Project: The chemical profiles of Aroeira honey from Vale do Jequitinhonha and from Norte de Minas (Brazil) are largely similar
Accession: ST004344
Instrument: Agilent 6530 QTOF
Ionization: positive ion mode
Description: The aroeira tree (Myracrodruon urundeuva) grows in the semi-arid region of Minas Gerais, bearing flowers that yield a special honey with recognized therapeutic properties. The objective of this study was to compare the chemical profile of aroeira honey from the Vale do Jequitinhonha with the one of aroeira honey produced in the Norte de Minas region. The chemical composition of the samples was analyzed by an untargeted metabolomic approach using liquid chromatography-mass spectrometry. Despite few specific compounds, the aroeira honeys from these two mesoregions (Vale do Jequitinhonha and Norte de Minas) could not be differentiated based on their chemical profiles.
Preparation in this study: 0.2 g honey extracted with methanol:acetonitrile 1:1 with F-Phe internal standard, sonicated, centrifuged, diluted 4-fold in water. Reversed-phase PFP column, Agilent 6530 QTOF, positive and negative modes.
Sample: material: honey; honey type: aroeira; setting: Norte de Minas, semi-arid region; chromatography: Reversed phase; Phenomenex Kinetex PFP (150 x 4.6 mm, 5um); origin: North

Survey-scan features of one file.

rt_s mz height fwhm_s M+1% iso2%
683 331.108 1.4e3 7 - -
683 213.042 1.3e3 10 - -
683 223.094 1.2e3 9 - -
683 207.026 1.2e3 4 - -
683 348.117 1.2e3 5 - -
683 133.099 1.1e3 13 - -
683 216.120 9.9e2 4 - -
684 349.099 4.4e3 52 - -
684 247.084 1.8e3 5 - -
684 420.199 1.4e3 7 - -
684 364.110 1.3e3 4 - -
684 263.057 1.2e3 3 - -
684 189.043 1.1e3 4 - -
684 123.114 1.1e3 7 - -
684 147.983 1.1e3 4 - -
684 167.067 1.1e3 5 - -
684 336.101 1.0e3 8 - -
684 243.060 1.0e3 3 - -
684 409.091 1.0e3 7 - -
684 133.062 9.8e2 6 - -
684 117.990 9.7e2 6 - -
684 302.993 4.1e3 4 - -
684 193.015 3.5e3 4 - -
684 210.967 3.3e3 4 - -
684 220.026 3.0e3 5 - -
684 265.037 2.7e3 6 - -
684 227.013 2.4e3 5 - -
684 107.048 2.2e3 5 - -
684 483.171 2.1e3 6 - -
684 252.058 1.9e3 5 - -
684 202.011 1.4e3 5 - -
684 240.993 1.4e3 5 - -
684 233.066 1.2e3 5 - -
684 352.093 1.1e3 3 - -
684 384.191 1.1e3 8 - -
684 223.063 1.1e3 5 - -
684 421.201 1.0e3 9 - -
684 106.041 9.8e2 4 - -
684 132.997 9.8e2 2 - -
684 403.121 9.7e2 2 - -
685 248.076 4.4e3 6 - -
685 225.015 3.9e3 4 - -
685 597.307 3.2e3 4 27 -
685 559.115 3.2e3 3 31 -
685 177.992 3.0e3 4 - -
685 385.079 2.8e3 4 - -
685 377.085 2.7e3 3 - -
685 191.000 2.5e3 4 - -
685 217.034 2.4e3 4 - -
685 575.090 2.1e3 4 - -
685 521.166 2.0e3 3 - -
685 389.117 1.9e3 5 - -
685 163.006 1.9e3 5 - -
685 375.071 1.8e3 4 - -
685 483.166 1.8e3 4 - -
685 439.052 1.8e3 4 - -
685 320.116 1.5e3 3 - -
685 209.007 1.4e3 4 - -
685 451.021 1.3e3 4 - -
685 261.042 1.2e3 3 - -
685 391.139 1.2e3 3 - -
685 223.024 1.2e3 5 - -
685 317.111 1.2e3 6 - -
685 277.099 1.2e3 8 - -
685 273.004 1.2e3 5 - -
685 225.106 1.1e3 5 - -
685 398.119 1.1e3 4 - -
685 243.939 1.0e3 13 - -
685 357.140 9.7e2 3 - -
685 161.026 9.6e2 4 - -
685 108.056 3.9e3 5 - -
685 255.118 3.1e3 6 - -
685 331.102 2.8e3 5 - -
685 221.064 2.7e3 3 - -
685 262.975 2.5e3 4 - -
685 393.154 2.0e3 3 - -
685 363.112 2.0e3 8 - -
685 105.035 1.4e3 8 - -
685 377.179 1.4e3 7 - -
685 303.144 1.4e3 5 - -
685 194.994 1.3e3 3 - -
685 455.029 1.3e3 5 - -
685 179.139 1.3e3 3 - -
685 287.016 1.2e3 6 - -
685 127.979 1.2e3 5 - -
685 339.110 1.1e3 3 - -
685 350.102 1.1e3 5 - -
685 311.146 1.0e3 6 - -
685 433.111 9.7e2 3 - -
685 405.169 9.5e2 4 - -
686 130.064 3.9e3 6 - -
686 264.053 3.8e3 5 - -
686 178.998 3.2e3 4 - -
686 367.141 2.5e3 6 - -
686 165.053 2.4e3 6 - -
686 235.092 2.4e3 12 - -
686 393.147 2.1e3 7 - -
686 254.111 2.0e3 6 - -
686 369.099 1.8e3 5 - -
686 332.139 1.6e3 11 - -
686 133.101 1.5e3 3 - -
686 222.022 1.4e3 4 - -
686 167.033 1.3e3 44 - -
686 245.079 1.3e3 8 - -
686 180.993 1.2e3 3 - -
686 311.078 1.0e3 4 - -
686 295.114 1.4e3 7 - -
686 136.073 1.3e3 4 - -
686 195.095 1.2e3 6 - -
686 488.267 1.1e3 5 - -
687 235.096 1.9e3 5 - -
687 365.102 1.7e3 5 - -
687 204.005 1.2e3 3 - -
687 118.914 1.5e3 5 - -
687 273.098 1.5e3 7 - -
687 110.068 1.3e3 8 - -
687 352.101 1.2e3 7 - -
687 339.227 1.2e3 4 - -
687 239.088 1.1e3 3 - -
687 263.085 1.1e3 5 - -
687 150.123 1.0e3 6 - -
687 269.063 1.0e3 4 - -
688 174.090 1.8e3 6 - -
688 305.096 1.1e3 11 - -
688 109.064 1.4e3 5 - -
688 120.077 1.4e3 7 - -
688 151.073 1.0e3 8 - -
689 155.104 1.3e3 5 - -
689 198.126 1.3e3 37 - -
689 163.112 1.2e3 8 - -
689 376.138 9.7e2 7 - -
689 118.917 2.4e3 8 - -
689 144.043 2.3e3 5 - -
689 261.126 1.3e3 9 - -
690 230.011 2.1e3 4 - -
690 163.074 1.8e3 12 - -
691 270.086 2.7e3 5 - -
691 268.064 1.7e3 20 - -
691 109.026 1.0e3 6 - -
691 382.147 9.5e2 20 - -
691 283.144 2.3e3 6 - -
691 348.124 2.0e3 4 - -
691 297.236 2.0e3 7 - -
691 144.173 1.7e3 39 - -
691 172.038 1.7e3 10 - -
692 309.123 1.4e3 5 - -
692 195.098 1.4e3 5 - -
692 114.090 1.3e3 8 - -
692 162.110 1.2e3 18 - -
692 279.160 1.2e3 3 - -
692 316.150 1.0e3 6 - -
692 137.094 9.8e2 10 - -
692 121.098 1.5e3 6 - -
692 410.175 1.5e3 3 - -
692 392.181 1.2e3 5 - -
692 289.126 1.2e3 4 - -
692 217.106 1.1e3 6 - -
692 335.140 9.7e2 8 - -
693 384.201 3.3e3 6 - -
693 331.106 3.0e3 5 - -
693 257.131 3.0e3 2 - -
693 247.131 1.6e3 4 - -
693 149.092 1.6e3 9 - -
693 136.074 1.6e3 5 - -
693 381.190 1.0e3 3 - -
693 223.061 1.0e3 8 - -
693 134.095 9.6e2 9 - -
693 267.118 4.3e3 5 - -
693 315.145 3.2e3 3 - -
693 171.148 3.1e3 4 - -
693 232.132 2.9e3 41 - -
693 377.150 1.8e3 5 - -
693 309.084 1.6e3 5 - -
693 240.137 1.5e3 7 - -
693 225.147 1.4e3 6 - -
693 282.111 1.3e3 4 - -
693 253.139 1.3e3 12 - -
693 253.103 1.2e3 3 - -
693 745.423 1.1e3 3 - -
693 300.980 1.0e3 5 - -
693 515.158 1.0e3 4 - -
694 300.158 2.8e3 4 - -
694 135.079 2.1e3 6 - -
694 157.120 2.1e3 6 - -
694 389.111 1.5e3 6 - -
694 231.051 1.5e3 6 - -
694 339.227 1.5e3 4 - -
694 296.127 1.4e3 5 - -
694 352.097 1.4e3 8 - -
694 126.965 1.3e3 17 - -
694 150.125 1.2e3 7 - -
694 351.138 1.2e3 9 - -
694 195.065 1.1e3 3 - -
694 295.112 1.1e3 3 - -
694 439.157 1.0e3 2 - -
694 361.145 9.8e2 6 - -
694 446.793 9.6e2 7 - -
694 387.189 3.0e3 5 - -
694 212.089 2.8e3 6 - -
694 153.021 2.2e3 5 - -
694 171.099 2.1e3 7 - -
694 419.155 2.0e3 3 - -
694 453.114 1.8e3 5 - -
694 611.257 1.5e3 3 - -
694 513.140 1.3e3 3 - -
694 465.144 1.2e3 3 - -
694 436.185 1.1e3 3 - -
694 391.144 1.0e3 3 - -
694 336.121 9.6e2 3 - -
695 431.135 4.4e3 4 26 -
695 255.057 4.4e3 6 - -
695 185.116 2.8e3 7 - -
695 609.261 2.3e3 3 - -
695 459.127 2.2e3 5 - -
695 505.210 1.6e3 6 - -
695 647.229 1.5e3 3 - -
695 287.146 1.4e3 4 - -
695 475.095 1.2e3 4 - -
695 237.110 1.1e3 4 - -
695 489.236 1.1e3 2 - -
695 373.209 9.6e2 5 - -
695 249.040 3.8e3 6 - -
695 407.121 2.4e3 6 - -
695 252.105 2.2e3 3 - -
695 441.294 1.9e3 13 - -
695 325.035 1.8e3 6 - -
695 213.077 1.6e3 4 - -
695 481.110 1.6e3 4 - -
695 411.172 1.3e3 5 - -
695 443.156 1.2e3 5 - -
695 339.131 1.0e3 7 - -
696 153.090 2.3e3 7 - -
696 245.098 1.4e3 5 - -
696 286.099 1.2e3 7 - -
696 330.172 1.0e3 9 - -
696 223.093 9.8e2 3 - -
696 257.133 3.4e3 4 - -
696 241.120 2.3e3 5 - -
696 218.154 1.8e3 4 - -
696 279.088 1.3e3 6 - -
696 133.058 1.3e3 5 - -
696 393.195 1.1e3 4 - -
696 165.090 1.1e3 14 - -
696 325.111 1.0e3 5 - -
696 149.110 1.0e3 4 - -
696 128.141 1.0e3 16 - -
696 306.997 1.0e3 5 - -
697 236.163 3.5e3 4 - -
697 252.109 1.5e3 3 - -
697 255.115 1.3e3 11 - -
697 152.014 1.3e3 2 - -
697 123.115 1.1e3 8 - -
697 104.105 1.1e3 12 - -
697 478.172 1.0e3 5 - -
697 229.139 3.2e3 5 - -
697 641.335 2.5e3 4 - -
697 112.954 1.7e3 13 - -
697 259.121 1.4e3 8 - -
697 281.097 1.4e3 14 - -
697 277.097 1.2e3 3 - -
697 332.155 1.2e3 4 - -
697 321.121 9.8e2 3 - -
698 108.079 3.2e3 22 - -
698 441.801 1.5e3 28 - -
698 331.170 1.1e3 4 - -
698 193.116 9.8e2 5 - -
698 135.116 2.7e3 4 - -
698 349.094 2.0e3 8 - -
698 427.102 1.4e3 4 - -
698 190.083 1.1e3 4 - -
698 395.163 1.1e3 2 - -
698 271.116 1.0e3 4 - -
699 118.914 1.5e3 5 - -
699 153.128 1.5e3 5 - -
699 381.088 1.1e3 3 - -
699 223.129 4.1e3 6 20 -
699 121.063 2.6e3 5 - -
699 109.072 1.7e3 8 - -
699 201.120 1.4e3 5 - -
699 385.149 1.3e3 5 - -
699 137.093 1.3e3 5 - -
699 158.059 1.1e3 3 - -
699 309.123 1.0e3 6 - -
699 221.118 1.0e3 3 - -
700 293.127 3.9e3 6 - -
700 445.795 2.6e3 67 - -
700 209.113 1.6e3 10 - -
700 255.119 1.3e3 4 - -
700 114.090 1.3e3 17 - -
700 237.109 1.1e3 4 - -
700 537.251 4.0e3 5 - -
700 227.124 3.3e3 6 - -
700 261.102 2.5e3 5 - -
700 191.103 2.4e3 8 - -
700 273.169 1.6e3 15 - -
700 133.098 1.6e3 6 - -
700 213.076 1.5e3 5 - -
700 217.079 1.5e3 5 - -
700 217.103 1.2e3 14 - -
700 223.063 1.2e3 7 - -
700 137.096 1.1e3 7 - -
701 337.117 1.9e3 6 - -
701 124.111 9.8e2 6 - -
701 384.192 9.8e2 4 - -
701 181.053 2.0e3 6 - -
701 414.193 1.6e3 4 - -
701 116.973 1.3e3 14 - -
702 243.120 2.3e3 7 - -
702 280.152 1.2e3 3 - -
702 341.265 1.1e3 13 - -
702 133.063 1.1e3 9 - -
702 579.291 1.1e3 6 - -
702 223.097 1.1e3 8 - -
702 164.927 9.7e2 5 - -
702 287.143 9.7e2 4 - -
702 121.027 3.4e3 6 - -
702 353.301 1.8e3 24 - -
702 353.098 1.7e3 6 - -
702 432.187 1.4e3 4 - -
702 223.093 1.3e3 4 - -
702 261.129 1.3e3 8 - -
702 361.218 1.2e3 5 - -
702 207.029 1.2e3 6 - -
702 446.166 1.1e3 5 - -
702 235.166 1.0e3 11 - -
703 406.215 2.9e3 4 - -
703 373.182 2.6e3 10 - -
703 244.940 1.7e3 28 - -
703 120.079 1.7e3 24 - -
703 318.123 1.5e3 3 - -
703 389.151 1.1e3 6 - -
703 289.126 1.0e3 4 - -
703 923.014 4.2e3 26 22 -
703 239.086 1.3e3 6 - -
703 123.117 1.3e3 7 - -
703 335.147 1.2e3 5 - -
703 221.114 1.2e3 7 - -
703 321.097 1.1e3 2 - -
703 255.163 1.1e3 3 - -
704 130.064 2.9e3 5 - -
704 150.126 1.2e3 10 - -
704 144.098 1.1e3 4 - -
704 144.079 9.6e2 6 - -
704 297.239 2.6e3 27 - -
704 161.058 2.5e3 27 - -
704 217.096 1.3e3 4 - -
704 116.929 1.0e3 14 - -
704 368.066 9.6e2 12 - -
705 241.120 1.5e3 5 - -
705 410.153 1.5e3 4 - -
705 269.132 1.2e3 7 - -
705 127.072 1.1e3 15 - -
705 632.258 1.0e3 6 - -
705 158.057 9.9e2 5 - -
706 294.128 2.1e3 4 - -
706 265.022 1.7e3 34 - -
706 191.066 1.4e3 4 - -
706 344.146 1.4e3 5 - -
706 228.061 1.3e3 8 - -
706 381.139 2.2e3 4 - -
706 325.270 1.4e3 18 - -
706 289.092 1.4e3 5 - -
706 111.089 1.3e3 24 - -
706 193.155 1.2e3 3 - -
706 361.097 1.1e3 7 - -
707 943.992 2.4e3 5 - -
707 303.145 1.8e3 22 - -
707 221.116 1.4e3 7 - -
707 307.109 1.4e3 10 - -
707 331.174 1.4e3 6 - -
707 279.116 1.3e3 4 - -
707 251.123 1.3e3 16 - -
707 351.135 1.3e3 12 - -
707 271.115 1.1e3 16 - -
707 363.121 3.2e3 3 - -
707 142.121 1.9e3 8 - -
707 143.061 1.6e3 15 - -
707 313.174 1.5e3 8 - -
707 352.101 1.2e3 9 - -
707 311.107 1.2e3 14 - -
707 270.119 1.1e3 4 - -
707 379.279 1.1e3 14 - -
707 147.982 1.1e3 3 - -
707 239.124 1.1e3 15 - -
707 160.988 9.9e2 17 - -
707 153.132 9.7e2 6 - -
707 319.115 9.7e2 4 - -
708 288.977 3.5e3 4 - -
708 232.026 3.4e3 4 - -
708 175.023 3.4e3 4 - -
708 315.155 3.4e3 19 - -
708 368.095 2.0e3 4 - -
708 479.120 1.9e3 3 - -
708 279.156 1.8e3 24 - -
708 306.101 1.6e3 3 - -
708 354.171 1.5e3 4 - -
708 453.174 1.5e3 4 - -
708 281.043 1.4e3 17 - -
708 685.361 1.4e3 2 - -
708 386.109 1.4e3 3 - -
